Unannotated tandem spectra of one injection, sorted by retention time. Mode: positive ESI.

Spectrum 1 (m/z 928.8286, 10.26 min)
strong (>30%): 928.8195
medium (5-30%): 100.1136
weak (<5%): 925.7840 911.8729 911.8419 893.8422 734.5648 646.4877 627.5344 598.4957 576.5054 575.5041 574.4973 550.4878 549.4825 184.0737 83.0870

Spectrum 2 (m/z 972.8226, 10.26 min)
strong (>30%): 955.7693 649.5175 627.5330
medium (5-30%): 673.5174 651.5319 625.5175 339.2899 311.2382
weak (<5%): 969.6826 701.5472 699.5321 675.5314 647.4976 629.5475 623.4997 621.4828 599.4987 385.2775 293.2264 289.2527 271.2421 205.1955

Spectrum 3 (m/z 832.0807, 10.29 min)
strong (>30%): 814.7783 813.7234 579.5321 549.4813 355.0689 184.0720
medium (5-30%): 592.5234 577.5428 577.5113 573.5046 563.5182 563.4943 561.4849 548.4826 547.4601 544.5383 533.4645 532.5558 532.5348 525.4536 282.2766 281.0556

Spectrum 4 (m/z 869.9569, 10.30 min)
strong (>30%): 839.7133 598.5860 582.5463
medium (5-30%): 853.7420 852.6921 839.7542 839.6810 839.6540 614.5079 601.5229 600.5153 599.5003 596.6014 589.5229 583.4698 581.5316 572.5811 570.5548 544.5580 523.4942 250.2504 88.0775

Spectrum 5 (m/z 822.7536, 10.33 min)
strong (>30%): 822.7444 577.5122 551.4971 549.4816 523.4663
medium (5-30%): 820.1147 805.7229 605.5461 563.5001 551.0208 521.4540 239.2370
weak (<5%): 550.4695 547.7301 537.4843 535.4686 495.4378 313.2736 265.2526 237.2212 211.2056

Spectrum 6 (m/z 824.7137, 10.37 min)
strong (>30%): 579.5245 578.5212 553.5087 552.5057 551.4932 550.4902 525.4776 524.4750
medium (5-30%): 577.5179 549.4866 523.4700 522.4594
weak (<5%): 822.1074 807.7285 607.5571 521.4583

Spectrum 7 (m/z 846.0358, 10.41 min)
strong (>30%): 601.5223 577.5289 576.5244 576.4954 575.4991 547.4717 184.0745
medium (5-30%): 828.8216 828.7972 603.5448 586.2534 574.5842 574.5181 574.4860 573.4918 573.4605 572.5797 563.4960 548.4727 546.5722 546.4699 545.4509

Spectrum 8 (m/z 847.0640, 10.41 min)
strong (>30%): 577.5173 575.5023 573.4877 547.4695
medium (5-30%): 829.7167 603.5364 601.5199 579.5357 551.5004 549.4884 545.4638 523.4736
weak (<5%): 844.0375 788.6445 339.2924 313.2758 311.2560 265.2554 263.2350 237.2224 184.0747

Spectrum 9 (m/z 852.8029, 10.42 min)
strong (>30%): 581.5305 580.5278 579.5212 578.5148 577.5104 553.5010 552.4973 551.4940 550.4891
medium (5-30%): 835.7613 607.5469 606.5455 605.5389 603.5328 576.5065 575.4987 554.5079 549.4833 547.4633 313.2731
weak (<5%): 265.2531 239.2363

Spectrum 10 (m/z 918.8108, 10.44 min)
strong (>30%): 918.8122 613.8901
medium (5-30%): 614.8924 88.0772
weak (<5%): 901.8723 612.8856 605.5494 603.5344 575.5024 100.1132 59.0628

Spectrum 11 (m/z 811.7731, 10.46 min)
strong (>30%): 566.5217 552.5063 538.4900 537.4875
medium (5-30%): 580.5374 565.5203 551.5020 524.4749 523.4724 510.4594 509.4564
weak (<5%): 579.5342

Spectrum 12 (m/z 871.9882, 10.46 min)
strong (>30%): 853.7678 572.5729
medium (5-30%): 854.8249 854.7365 813.6231 603.5245 602.5246 601.5299 600.6064 600.4945 598.5970 589.5057 576.5160 575.4880 566.5210 552.5089 538.4985 524.5075 339.3025 313.2723 250.2487 184.0753

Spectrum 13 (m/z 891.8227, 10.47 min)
strong (>30%): 605.5388 604.5325 592.5279 591.5225 590.5212
medium (5-30%): 879.7366 874.8502 874.7840 620.5670 619.5559 618.5503 606.5444 603.5248 602.5220 594.5440 593.5398 589.5190 578.5150 577.5118 576.5053 565.4984 59.0632

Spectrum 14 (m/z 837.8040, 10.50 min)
strong (>30%): 578.5214 566.5214 564.5052 563.5024 552.5058 550.4905 538.4902 537.4875
medium (5-30%): 592.5384 591.5336 577.5181 565.5171 551.5041 549.4874 536.4744 535.4708
weak (<5%): 835.0800 820.7430 606.5527 524.4746 523.4711 313.2747

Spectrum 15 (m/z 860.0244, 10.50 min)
strong (>30%): 578.5186 577.5170 566.5312 565.5098 564.5032 563.5062 552.5190 550.4938 538.4892 537.4865
medium (5-30%): 841.7440 605.5522 592.5463 592.5280 591.5451 578.5421 552.4919 551.5025 550.4657 549.4633 536.4749 239.2360

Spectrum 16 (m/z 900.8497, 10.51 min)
strong (>30%): 883.7686 629.5458 627.5308 603.5281 601.5130 577.5148 575.4995
medium (5-30%): 897.9089 865.7604 655.5635 603.1232 599.5002 573.4855 549.4857 339.2885 289.2527 265.2525 263.2371 245.2265
weak (<5%): 631.5637 605.5411 313.2736

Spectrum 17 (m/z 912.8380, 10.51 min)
strong (>30%): 895.7724 613.5181 603.5338 591.5333 589.5182 577.5170
medium (5-30%): 894.8603 877.7606 641.5501 639.5333 627.5319 625.5185 615.5340 601.5151 575.5017 563.5033 339.2891 289.2518 275.2373
weak (<5%): 565.5192 271.2426 257.2264

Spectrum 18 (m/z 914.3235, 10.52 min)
strong (>30%): 914.3275 615.5327 614.5230 604.5382 603.5325 590.5204 589.5185
medium (5-30%): 897.7881 896.7798 632.6353 629.5493 627.5338 617.5477 613.5176 611.8806 610.8751 609.8655 601.5159 592.5352 591.5311 578.5228 339.2893

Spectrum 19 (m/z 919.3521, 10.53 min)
strong (>30%): 919.3552 614.8938 613.8902
weak (<5%): 917.7681 615.9000 612.8824 100.1134

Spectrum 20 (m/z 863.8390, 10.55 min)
strong (>30%): 604.5374 592.5361 590.5214 589.5181 578.5204 577.5181 576.5061 564.5046 563.5021
medium (5-30%): 846.7609 603.5338 591.5342 575.5037 566.5210 565.5176 562.4904 561.4863 552.5059 550.4910 549.4861
weak (<5%): 861.0093 618.5532

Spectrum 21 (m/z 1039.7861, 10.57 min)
strong (>30%): 1039.7792 195.0349
medium (5-30%): 981.8021 881.7507
weak (<5%): 957.8067 627.5217 578.5071 152.9783 116.9776 116.9678

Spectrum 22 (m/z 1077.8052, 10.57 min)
strong (>30%): 1077.7976 195.0357
medium (5-30%): 883.7675 116.9683
weak (<5%): 883.6969 882.7468 193.0205

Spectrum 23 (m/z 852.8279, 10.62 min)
strong (>30%): 579.5245 578.5210 553.5092 552.5052 551.4995
medium (5-30%): 607.5534 606.5512 581.5392 580.5347 577.5186 550.4899 549.4851
weak (<5%): 850.0576 835.7631

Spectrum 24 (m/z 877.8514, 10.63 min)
strong (>30%): 606.5497 604.5335 603.5304 578.5170 577.5137
medium (5-30%): 874.9849 860.7745 605.5502 576.5042 575.5010 550.4888 265.2530
weak (<5%): 632.5665 580.5316 580.0936 579.5293 552.5035 549.4849 339.2889 313.2735 266.2564 239.2373

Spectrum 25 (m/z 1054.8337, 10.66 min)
strong (>30%): 195.0361
medium (5-30%): 196.0392 116.9677

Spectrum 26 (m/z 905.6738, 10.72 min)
strong (>30%): 606.5433 605.5392 604.5350
medium (5-30%): 888.7952 632.5599 631.5553 608.5572 607.5549 603.5300 580.5269 579.5242 578.5172
weak (<5%): 902.9135 634.5724 633.5710 630.5492 602.5203 577.5115 59.0633

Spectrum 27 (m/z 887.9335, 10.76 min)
strong (>30%): 605.5508 591.5338 579.5300 577.5164 565.5161 563.5004
medium (5-30%): 870.8753 870.7770 632.6257 630.5348 616.6356 606.5610 604.5328 603.5409 593.5443 588.6056 580.5563 578.5270 564.5146 551.4956 549.4913 265.2596

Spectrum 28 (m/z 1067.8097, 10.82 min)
strong (>30%): 909.7885 195.0357
medium (5-30%): 985.8079 937.8271 883.7440 879.8122 116.9679
weak (<5%): 985.8435 905.8488 885.7662 605.5751 184.0708 181.1297

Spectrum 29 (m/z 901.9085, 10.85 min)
strong (>30%): 884.7815 883.7715 630.5475 628.5374 604.5374 603.5314 602.5204 601.5158 578.5179 577.5138
medium (5-30%): 884.8741 883.7212 866.7567 627.5312 602.6122 600.6010 576.5026 575.4966 564.6458 271.2444 265.2486 184.0740

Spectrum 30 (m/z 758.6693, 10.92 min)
strong (>30%): 564.6429
medium (5-30%): 758.6630 184.0732

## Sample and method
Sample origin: Homo sapiens
Strain: HepG2
Method: positive mode QTOF
Material: cultured liver cells
Study: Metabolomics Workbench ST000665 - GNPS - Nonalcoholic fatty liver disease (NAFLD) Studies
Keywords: Metabolomics Workbench, ST000665, MS analysis
Accession: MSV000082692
